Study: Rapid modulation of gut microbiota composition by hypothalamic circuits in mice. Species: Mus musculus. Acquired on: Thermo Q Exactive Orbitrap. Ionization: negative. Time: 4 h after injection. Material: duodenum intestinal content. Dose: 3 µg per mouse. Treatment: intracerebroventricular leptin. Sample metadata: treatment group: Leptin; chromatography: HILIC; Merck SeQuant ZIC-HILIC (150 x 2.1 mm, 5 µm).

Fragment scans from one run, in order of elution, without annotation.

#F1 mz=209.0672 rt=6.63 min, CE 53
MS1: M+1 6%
- 58.9938 (87),
- 89.1175 (78),
- 91.9888 (100),
- 157.9543 (81)

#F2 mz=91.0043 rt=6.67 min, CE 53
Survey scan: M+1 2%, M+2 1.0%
- 71.4379 (94),
- 77.7232 (94),
- 80.4991 (100)

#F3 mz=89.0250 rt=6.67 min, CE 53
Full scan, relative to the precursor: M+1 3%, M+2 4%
- 58.6127 (2),
- 71.0139 (5),
- 75.2299 (2),
- 87.0095 (3),
- 89.0251 (100)

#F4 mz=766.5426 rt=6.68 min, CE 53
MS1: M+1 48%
- 62.9642 (5),
- 78.9594 (100),
- 91.9881 (5),
- 91.9941 (5),
- 122.0023 (3),
- 140.0133 (2),
- 276.1396 (2),
- 283.2646 (9),
- 383.9582 (3),
- 397.9366 (2),
- 547.2144 (3),
- 740.2593 (3),
- 766.5456 (31)

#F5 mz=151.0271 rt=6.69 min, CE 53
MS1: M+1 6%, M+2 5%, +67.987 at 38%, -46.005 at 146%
- 59.5266 (76),
- 61.0474 (70),
- 62.9873 (80),
- 64.6183 (80),
- 94.8969 (100),
- 145.7613 (96),
- 146.7706 (84)

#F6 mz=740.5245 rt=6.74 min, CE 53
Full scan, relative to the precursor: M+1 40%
- 77.9978 (8),
- 78.9594 (100),
- 90.0332 (8),
- 91.9917 (15),
- 279.2332 (23),
- 281.2485 (9),
- 383.7009 (8),
- 461.8156 (9),
- 740.5271 (55)

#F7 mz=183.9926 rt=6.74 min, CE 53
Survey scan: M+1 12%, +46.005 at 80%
- 56.9591 (12),
- 65.0881 (13),
- 68.9959 (100),
- 69.9993 (42),
- 73.9324 (16),
- 91.9926 (97),
- 135.0539 (16)

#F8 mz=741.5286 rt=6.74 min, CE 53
- 57.0307 (17),
- 78.9595 (100),
- 91.9887 (97),
- 91.9950 (36),
- 140.0144 (17),
- 148.0592 (19),
- 158.2014 (21),
- 194.8779 (20),
- 224.1713 (18),
- 609.1362 (21),
- 741.5302 (35)

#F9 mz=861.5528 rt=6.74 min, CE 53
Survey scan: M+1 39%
- 78.9594 (100),
- 91.9898 (4),
- 201.1403 (5),
- 269.0929 (4),
- 279.0639 (4),
- 283.2643 (10),
- 382.8817 (4),
- 411.8946 (5),
- 505.9506 (5),
- 508.4044 (5),
- 780.1932 (5),
- 824.2015 (5),
- 859.6977 (5),
- 861.5532 (14)

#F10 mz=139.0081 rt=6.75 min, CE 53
- 56.0667 (15),
- 72.6132 (16),
- 80.9656 (100),
- 93.7894 (18)

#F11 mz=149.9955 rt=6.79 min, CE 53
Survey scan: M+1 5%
- 51.8495 (53),
- 52.9256 (51),
- 69.1696 (68),
- 71.8135 (66),
- 75.9573 (67),
- 76.8241 (72),
- 93.1729 (62),
- 149.9964 (100)

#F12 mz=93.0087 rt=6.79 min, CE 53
- 64.7747 (97),
- 69.6103 (85),
- 70.1823 (80),
- 70.4130 (85),
- 93.0107 (100)

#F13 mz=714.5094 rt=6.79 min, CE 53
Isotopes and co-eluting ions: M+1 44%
- 61.9053 (5),
- 78.9594 (100),
- 90.9088 (6),
- 122.0025 (6),
- 248.2196 (7),
- 255.2326 (16),
- 271.9770 (6),
- 279.2332 (19),
- 330.9140 (7),
- 417.2182 (7),
- 645.3555 (6),
- 709.1378 (6),
- 714.5106 (41)

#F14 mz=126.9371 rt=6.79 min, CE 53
- 51.4711 (22),
- 82.9469 (100),
- 91.9882 (83),
- 91.9946 (69)

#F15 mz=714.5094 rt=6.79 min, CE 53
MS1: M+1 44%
- 50.9922 (9),
- 59.0071 (11),
- 78.9593 (100),
- 91.9899 (55),
- 106.8979 (11),
- 254.7982 (13),
- 450.2569 (14)

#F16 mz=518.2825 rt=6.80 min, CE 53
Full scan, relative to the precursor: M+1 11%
- 57.0263 (4),
- 79.9579 (22),
- 81.9536 (71),
- 81.9620 (14),
- 82.9614 (10),
- 83.9578 (8),
- 85.1117 (4),
- 108.9785 (4),
- 283.9939 (5),
- 518.2884 (100)

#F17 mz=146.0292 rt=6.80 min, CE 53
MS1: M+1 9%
- 68.8140 (12),
- 77.7092 (13),
- 89.0974 (15),
- 91.9915 (100),
- 123.6121 (15)

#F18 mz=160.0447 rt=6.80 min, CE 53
- 56.9950 (65),
- 64.5800 (66),
- 64.7389 (68),
- 66.9392 (74),
- 91.9907 (100),
- 135.6146 (80),
- 149.4001 (90)

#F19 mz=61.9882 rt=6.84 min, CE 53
- 61.9884 (100)

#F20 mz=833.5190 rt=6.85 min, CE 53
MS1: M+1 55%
- 78.9595 (100),
- 91.9901 (3),
- 96.9708 (7),
- 216.1625 (2),
- 241.0123 (3),
- 255.2340 (10),
- 279.2332 (5),
- 366.2969 (2),
- 833.5212 (20)

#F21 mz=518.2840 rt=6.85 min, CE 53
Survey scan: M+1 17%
- 79.9578 (20),
- 80.9657 (2),
- 81.9536 (73),
- 81.9620 (10),
- 82.9613 (10),
- 83.9529 (5),
- 83.9578 (7),
- 91.9916 (19),
- 108.9779 (5),
- 122.1318 (2),
- 126.0042 (4),
- 279.3125 (2),
- 382.8185 (3),
- 518.2882 (100)

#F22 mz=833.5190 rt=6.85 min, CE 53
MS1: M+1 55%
- 72.0557 (3),
- 78.9594 (100),
- 91.9914 (4),
- 92.9662 (3),
- 96.9700 (5),
- 185.1659 (3),
- 255.2328 (6),
- 702.3084 (4),
- 749.2441 (3)

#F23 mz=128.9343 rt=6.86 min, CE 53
- 62.9136 (14),
- 84.9437 (41),
- 89.0713 (15),
- 91.9872 (24),
- 91.9934 (100)

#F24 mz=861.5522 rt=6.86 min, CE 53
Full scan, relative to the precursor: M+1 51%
- 78.9594 (100),
- 91.9924 (33),
- 96.9707 (9),
- 241.9819 (5),
- 283.2647 (6),
- 608.2144 (5),
- 636.6883 (5),
- 644.1362 (5),
- 780.1807 (6)

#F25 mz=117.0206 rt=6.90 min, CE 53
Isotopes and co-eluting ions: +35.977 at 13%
- 55.9336 (9),
- 73.0296 (100),
- 91.9889 (17),
- 95.9508 (12),
- 117.0209 (27)

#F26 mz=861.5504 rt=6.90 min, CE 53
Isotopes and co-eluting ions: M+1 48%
- 78.9594 (100),
- 91.9899 (8),
- 96.9706 (6),
- 241.0118 (2),
- 279.2335 (4),
- 283.2643 (8),
- 373.1746 (2),
- 861.5505 (13)

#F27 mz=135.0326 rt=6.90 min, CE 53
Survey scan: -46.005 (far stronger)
- 89.0249 (41),
- 91.9872 (41),
- 91.9928 (100),
- 92.0262 (79),
- 135.0332 (52)

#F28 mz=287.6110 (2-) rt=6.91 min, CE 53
- 50.4889 (7),
- 75.2816 (8),
- 79.9576 (78),
- 84.6742 (8),
- 91.9875 (24),
- 91.9939 (42),
- 92.6189 (8),
- 96.9611 (100),
- 104.6971 (9),
- 125.9443 (9),
- 191.3182 (10)

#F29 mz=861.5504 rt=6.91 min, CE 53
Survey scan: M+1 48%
- 78.9595 (100),
- 96.9707 (7),
- 131.1144 (3),
- 353.0856 (4),
- 364.4088 (4),
- 584.0614 (4),
- 709.6011 (4),
- 780.1607 (7)

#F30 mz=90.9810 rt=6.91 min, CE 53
- 58.2560 (86),
- 70.4257 (89),
- 80.3336 (100),
- 86.6095 (100)
